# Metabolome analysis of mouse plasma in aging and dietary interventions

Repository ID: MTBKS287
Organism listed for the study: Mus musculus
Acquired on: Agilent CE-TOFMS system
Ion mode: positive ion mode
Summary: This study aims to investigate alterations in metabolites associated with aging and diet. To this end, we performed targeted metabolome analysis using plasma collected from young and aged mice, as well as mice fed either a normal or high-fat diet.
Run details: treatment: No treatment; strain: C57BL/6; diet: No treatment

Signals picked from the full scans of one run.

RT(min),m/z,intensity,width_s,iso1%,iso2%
48.29,66.456,5.9e3,11,-,-
48.29,162.995,4.0e3,28,-,-
48.30,134.997,5.6e3,29,-,-
48.30,151.095,3.8e3,7,-,-
48.30,135.023,3.0e3,3,-,-
48.30,297.245,2.7e3,16,-,-
48.32,457.345,2.8e3,7,-,-
48.36,65.991,8.9e3,5,-,-
48.36,68.998,5.5e3,55,-,-
48.36,116.996,5.3e3,5,-,-
48.40,66.160,1.3e4,7,-,-
48.40,134.997,5.4e3,3,-,-
48.40,151.089,3.9e3,6,-,-
48.41,66.813,4.2e3,9,-,-
48.42,68.019,3.9e3,5,-,-
48.43,66.399,6.1e3,6,-,-
48.43,67.181,3.3e3,8,-,-
48.45,65.799,1.2e4,6,-,-
48.47,425.220,7.1e3,13,-,-
48.48,66.230,8.6e3,16,-,-
48.48,66.672,4.4e3,12,-,-
48.50,425.213,6.9e3,13,-,-
48.50,66.427,5.7e3,5,-,-
48.50,67.162,3.3e3,8,-,-
48.50,297.239,2.7e3,22,-,-
48.51,66.361,6.5e3,4,-,-
48.51,117.008,2.7e3,7,-,-
48.52,116.986,4.3e3,7,-,-
48.53,68.998,6.1e3,44,-,-
48.53,66.530,5.1e3,5,-,-
48.55,182.033,3.1e3,143,-,-
48.57,134.997,7.7e3,17,-,-
48.57,165.063,5.4e3,64,-,-
48.57,135.027,3.6e3,16,-,-
48.57,84.962,3.3e3,39,-,-
48.58,66.794,3.8e3,4,-,-
48.59,68.018,4.4e3,5,-,-
48.63,65.921,1.0e4,5,-,-
48.63,151.095,4.1e3,16,-,-
48.65,116.996,5.5e3,3,-,-
